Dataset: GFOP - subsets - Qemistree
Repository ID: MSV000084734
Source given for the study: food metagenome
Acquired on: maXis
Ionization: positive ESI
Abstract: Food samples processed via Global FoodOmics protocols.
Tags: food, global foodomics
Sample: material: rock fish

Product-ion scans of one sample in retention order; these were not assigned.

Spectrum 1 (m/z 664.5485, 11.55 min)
{664.4416, 2}
{664.5510, 100}

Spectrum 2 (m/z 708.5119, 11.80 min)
{439.2038, 11}
{495.2665, 76}
{496.2691, 23}
{551.3287, 97}
{552.3317, 35}
{607.3909, 100}
{608.3947, 43}
{663.4545, 99}
{664.4567, 45}
{708.5107, 27}

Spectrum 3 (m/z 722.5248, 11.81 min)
{495.2664, 9}
{496.2673, 3}
{551.3291, 11}
{552.3329, 5}
{607.3914, 13}
{608.3947, 5}
{663.4541, 11}
{664.4561, 5}
{685.4360, 100}
{686.4393, 27}

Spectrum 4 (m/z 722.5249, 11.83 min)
{495.2671, 8}
{496.2686, 4}
{551.3296, 11}
{552.3312, 4}
{607.3905, 15}
{608.3970, 5}
{663.4525, 10}
{664.4570, 6}
{685.4368, 100}
{686.4396, 24}

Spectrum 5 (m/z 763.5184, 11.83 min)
{101.0707, 99}
{102.0754, 7}
{184.0736, 90}
{185.0773, 9}
{313.2738, 5}
{354.2819, 5}
{623.5028, 100}
{624.5073, 43}
{625.5103, 7}
{701.4506, 5}

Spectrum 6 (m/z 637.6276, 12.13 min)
{196.2058, 9}
{208.2061, 100}
{209.2091, 10}
{226.2165, 12}
{556.5465, 4}
{574.5560, 22}
{575.5591, 9}

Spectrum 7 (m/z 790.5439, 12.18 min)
{146.9827, 6}
{164.0069, 5}
{184.0728, 52}
{649.5192, 100}
{650.5251, 41}
{651.5189, 12}
{729.4909, 8}
{730.4790, 5}
{744.4685, 4}
{788.5687, 8}

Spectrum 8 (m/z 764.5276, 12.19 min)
{119.0851, 3}
{184.0321, 4}
{184.0738, 100}
{185.0759, 11}
{239.2348, 3}
{313.2714, 5}
{354.2835, 8}
{623.5046, 74}
{624.5035, 31}
{625.5054, 8}

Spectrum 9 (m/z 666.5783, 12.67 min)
{666.5796, 100}

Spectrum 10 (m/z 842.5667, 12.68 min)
{146.9824, 13}
{184.0730, 28}
{399.2865, 21}
{659.5009, 99}
{660.5029, 37}
{661.5141, 14}
{783.4956, 100}
{784.4991, 64}
{785.5006, 12}
{842.5668, 89}

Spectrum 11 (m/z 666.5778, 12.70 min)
{311.2947, 2}
{666.5783, 100}

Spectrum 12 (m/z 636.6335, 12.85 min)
{252.2678, 13}
{264.2689, 100}
{265.2688, 27}
{282.2801, 20}
{311.3028, 4}
{354.3661, 4}
{618.6099, 8}
{619.6198, 6}

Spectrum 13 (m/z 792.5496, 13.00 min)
{146.9814, 4}
{164.0077, 4}
{184.0730, 100}
{185.0774, 8}
{649.5206, 29}
{650.5211, 12}
{651.5353, 6}
{730.4869, 5}
{753.4848, 6}
{792.5531, 10}

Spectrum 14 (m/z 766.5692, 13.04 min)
{164.0084, 5}
{184.0734, 100}
{185.0770, 6}
{623.5032, 15}
{624.5070, 7}
{625.5184, 17}
{626.5219, 7}
{764.5607, 7}
{766.5650, 7}

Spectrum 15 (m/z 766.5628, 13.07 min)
{164.0079, 4}
{184.0734, 100}
{185.0769, 6}
{623.5041, 20}
{624.5093, 8}
{625.5181, 23}
{626.5211, 9}
{627.5278, 4}
{764.5570, 4}
{766.5643, 6}

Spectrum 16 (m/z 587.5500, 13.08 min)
{587.4442, 2}
{587.5485, 100}

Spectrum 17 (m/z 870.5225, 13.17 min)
{146.9819, 23}
{184.0732, 45}
{597.4879, 8}
{619.4691, 40}
{620.4750, 17}
{743.4624, 40}
{744.4662, 23}
{802.5378, 100}
{803.5358, 54}
{804.5450, 13}

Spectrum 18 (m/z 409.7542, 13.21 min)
{86.0965, 7}
{124.9989, 9}
{163.0151, 15}
{184.0736, 8}
{313.2074, 4}
{331.2143, 6}
{341.1787, 100}
{342.1828, 24}
{343.1833, 4}
{359.1899, 10}

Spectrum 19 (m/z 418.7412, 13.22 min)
{86.0963, 35}
{124.9991, 43}
{140.9836, 19}
{155.0000, 18}
{163.0150, 70}
{167.0033, 14}
{181.0225, 19}
{184.0730, 100}
{356.1535, 16}
{357.1508, 18}

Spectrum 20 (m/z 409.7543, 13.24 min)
{86.0966, 7}
{125.0004, 10}
{163.0157, 17}
{184.0724, 8}
{313.2056, 4}
{331.2175, 6}
{341.1788, 100}
{342.1823, 23}
{343.1832, 4}
{359.1877, 11}

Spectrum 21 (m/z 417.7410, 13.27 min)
{86.0972, 58}
{124.9997, 64}
{134.9881, 32}
{163.0157, 92}
{165.0004, 25}
{183.0132, 16}
{184.0732, 58}
{347.1890, 17}
{357.1499, 100}
{358.1506, 27}
